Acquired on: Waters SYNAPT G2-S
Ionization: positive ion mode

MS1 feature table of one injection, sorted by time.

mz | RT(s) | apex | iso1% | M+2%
319.226 | 407 | 7.5e2 | - | -
525.265 | 407 | 7.3e2 | - | -
291.195 | 407 | 6.7e2 | - | -
527.280 | 407 | 5.0e2 | - | -
409.220 | 412 | 2.7e3 | - | -
375.177 | 412 | 2.2e3 | - | -
509.233 | 412 | 2.2e3 | - | -
439.231 | 412 | 2.1e3 | - | -
382.259 | 412 | 2.1e3 | - | -
347.183 | 412 | 2.0e3 | - | -
395.239 | 412 | 2.0e3 | - | -
251.201 | 412 | 1.9e3 | - | -
118.066 | 412 | 1.8e3 | - | -
309.205 | 412 | 1.8e3 | - | -
377.230 | 412 | 1.8e3 | - | -
363.179 | 412 | 1.6e3 | - | -
521.270 | 412 | 1.5e3 | - | -
307.152 | 412 | 1.4e3 | - | -
351.178 | 412 | 1.4e3 | - | -
303.196 | 412 | 1.4e3 | - | -
425.215 | 412 | 1.1e3 | - | -
351.215 | 412 | 1.0e3 | - | -
367.172 | 412 | 9.9e2 | - | -
259.169 | 412 | 7.9e2 | - | -
337.198 | 412 | 7.7e2 | - | -
267.194 | 412 | 7.0e2 | - | -
648.334 | 416 | 2.1e3 | - | -
318.210 | 416 | 1.9e3 | - | -
563.283 | 416 | 1.8e3 | - | -
537.265 | 416 | 1.3e3 | - | -
457.180 | 416 | 1.2e3 | - | -
173.133 | 421 | 2.7e3 | - | -
165.092 | 421 | 2.6e3 | - | -
232.997 | 421 | 1.8e3 | - | -
365.193 | 421 | 1.7e3 | - | -
213.164 | 421 | 1.7e3 | - | -
213.146 | 421 | 1.4e3 | - | -
493.206 | 421 | 1.1e3 | - | -
523.251 | 421 | 1.0e3 | - | -
207.138 | 421 | 8.2e2 | - | -
353.247 | 424 | 2.0e3 | - | -
477.246 | 424 | 7.6e2 | - | -
201.128 | 424 | 5.5e2 | - | -
217.195 | 424 | 4.5e2 | - | -
126.972 | 424 | 4.2e2 | - | -
386.290 | 429 | 2.3e3 | - | -
325.162 | 429 | 2.0e3 | - | -
469.241 | 429 | 1.7e3 | - | -
117.960 | 429 | 8.4e2 | - | -
229.196 | 429 | 6.7e2 | - | -
273.146 | 429 | 5.2e2 | - | -
491.223 | 429 | 5.1e2 | - | -
243.138 | 429 | 4.2e2 | - | -
467.224 | 432 | 2.0e3 | - | -
455.263 | 432 | 1.9e3 | - | -
383.170 | 432 | 5.8e2 | - | -
289.142 | 432 | 5.0e2 | - | -
345.167 | 432 | 4.9e2 | - | -
301.139 | 432 | 4.6e2 | - | -
479.261 | 432 | 4.6e2 | - | -
339.178 | 436 | 2.3e3 | - | -
523.286 | 436 | 1.9e3 | - | -
459.195 | 436 | 9.7e2 | - | -
471.257 | 436 | 9.4e2 | - | -
481.239 | 436 | 7.0e2 | - | -
161.097 | 436 | 3.4e2 | - | -
371.167 | 441 | 2.6e3 | - | -
495.256 | 441 | 1.8e3 | - | -
189.092 | 441 | 1.1e3 | - | -
287.101 | 441 | 5.1e2 | - | -
359.221 | 441 | 4.7e2 | - | -
249.184 | 444 | 1.8e3 | - | -
271.188 | 444 | 1.2e3 | - | -
419.167 | 444 | 7.3e2 | - | -
268.910 | 444 | 3.3e2 | - | -
393.187 | 444 | 3.1e2 | - | -
503.259 | 444 | 2.7e2 | - | -
507.256 | 449 | 1.4e3 | - | -
327.156 | 449 | 1.0e3 | - | -
407.201 | 449 | 7.5e2 | - | -
464.284 | 449 | 6.7e2 | - | -
487.230 | 449 | 6.1e2 | - | -
361.236 | 449 | 3.7e2 | - | -
149.024 | 452 | 9.0e2 | - | -
497.268 | 452 | 7.3e2 | - | -
140.994 | 452 | 3.4e2 | - | -
165.990 | 452 | 3.1e2 | - | -
251.127 | 457 | 2.5e3 | - | -
537.303 | 457 | 1.4e3 | - | -
174.128 | 457 | 3.1e2 | - | -
403.208 | 460 | 1.8e3 | - | -
447.234 | 460 | 1.5e3 | - | -
174.089 | 460 | 3.7e2 | - | -
261.132 | 460 | 2.7e2 | - | -
158.097 | 460 | 1.8e2 | - | -
350.254 | 464 | 2.0e3 | 36 | -
367.210 | 464 | 7.7e2 | - | -
299.162 | 464 | 4.6e2 | - | -
143.982 | 464 | 4.3e2 | - | -
102.955 | 464 | 3.8e2 | - | -
189.165 | 464 | 2.3e2 | - | -
116.973 | 464 | 2.2e2 | - | -
279.160 | 464 | 2.0e2 | - | -
421.219 | 469 | 2.5e3 | - | -
371.163 | 469 | 6.5e2 | - | -
507.292 | 469 | 2.1e2 | - | -
259.167 | 472 | 1.4e3 | - | -
219.175 | 472 | 1.2e3 | - | -
273.093 | 472 | 3.1e2 | - | -
101.966 | 472 | 2.9e2 | - | -
132.056 | 472 | 2.7e2 | - | -
258.280 | 477 | 1.8e3 | - | -
305.210 | 477 | 1.0e3 | - | -
327.194 | 477 | 4.5e2 | - | -
333.202 | 477 | 3.7e2 | - | -
311.221 | 477 | 2.9e2 | - | -
108.069 | 477 | 2.1e2 | - | -
279.193 | 477 | 2.0e2 | - | -
337.235 | 480 | 2.1e3 | - | -
345.204 | 480 | 1.5e3 | - | -
239.162 | 480 | 1.2e3 | - | -
112.968 | 480 | 3.6e2 | - | -
220.935 | 480 | 2.0e2 | - | -
245.152 | 485 | 7.3e2 | - | -
289.125 | 485 | 3.3e2 | - | -
140.997 | 485 | 2.9e2 | - | -
261.183 | 485 | 1.8e2 | - | -
267.159 | 485 | 1.6e2 | - | -
286.311 | 488 | 6.3e2 | - | -
351.215 | 488 | 4.5e2 | - | -
123.093 | 488 | 3.1e2 | - | -
663.334 | 488 | 2.7e2 | - | -
268.300 | 488 | 2.2e2 | - | -
220.116 | 488 | 1.6e2 | - | -
251.125 | 488 | 1.5e2 | - | -
218.110 | 492 | 2.0e2 | - | -
115.965 | 496 | 1.8e3 | - | -
249.183 | 496 | 8.5e2 | - | -
436.345 | 496 | 8.4e2 | - | -
325.203 | 496 | 4.8e2 | - | -
301.163 | 496 | 3.1e2 | - | -
158.964 | 496 | 2.5e2 | - | -
329.235 | 496 | 1.9e2 | - | -
301.140 | 500 | 1.1e3 | - | -
321.204 | 500 | 9.1e2 | - | -
337.177 | 500 | 7.3e2 | - | -
311.128 | 500 | 5.0e2 | - | -
167.987 | 500 | 2.3e2 | - | -
250.178 | 500 | 1.8e2 | - | -
158.095 | 500 | 1.7e2 | - | -
124.965 | 504 | 1.3e3 | - | -
329.210 | 504 | 7.7e2 | - | -
236.168 | 504 | 4.6e2 | - | -
746.424 | 504 | 3.6e2 | - | -
304.299 | 504 | 3.2e2 | - | -
104.072 | 504 | 2.0e2 | - | -
220.109 | 504 | 2.0e2 | - | -
143.960 | 508 | 4.8e2 | - | -
245.099 | 508 | 3.7e2 | - | -
133.975 | 508 | 3.2e2 | - | -
365.232 | 508 | 2.5e2 | - | -
119.958 | 508 | 1.9e2 | - | -
385.179 | 513 | 9.5e2 | - | -
293.209 | 513 | 7.4e2 | - | -
360.362 | 516 | 1.9e3 | - | -
133.064 | 516 | 1.6e3 | - | -
105.034 | 516 | 6.1e2 | - | -
379.246 | 516 | 5.2e2 | - | -
100.958 | 519 | 2.2e3 | - | -
269.210 | 519 | 1.6e3 | - | -
313.236 | 519 | 1.2e3 | - | -
669.384 | 519 | 5.0e2 | - | -
317.209 | 524 | 1.8e3 | - | -
615.345 | 524 | 1.2e3 | - | -
279.193 | 524 | 1.2e3 | - | -
561.361 | 524 | 9.4e2 | - | -
473.308 | 524 | 4.6e2 | - | -
229.068 | 524 | 2.0e2 | - | -
149.023 | 528 | 1.7e3 | - | -
277.214 | 528 | 1.2e3 | - | -
508.384 | 528 | 7.3e2 | - | -
405.171 | 528 | 2.1e2 | - | -
639.378 | 532 | 1.7e3 | - | -
625.360 | 532 | 1.4e3 | - | -
349.236 | 532 | 4.7e2 | - | -
165.992 | 532 | 4.1e2 | - | -
397.324 | 532 | 2.8e2 | - | -
221.164 | 532 | 2.6e2 | - | -
529.316 | 536 | 1.5e3 | - | -
483.316 | 536 | 8.6e2 | - | -
126.961 | 536 | 5.8e2 | - | -
308.206 | 536 | 2.6e2 | - | -
228.233 | 541 | 2.5e3 | - | -
283.225 | 541 | 1.5e3 | - | -
815.507 | 541 | 1.1e3 | - | -
236.171 | 541 | 4.7e2 | - | -
247.242 | 541 | 3.7e2 | - | -
548.351 | 541 | 3.7e2 | - | -
327.251 | 544 | 1.7e3 | - | -
550.431 | 544 | 1.6e3 | 49 | -
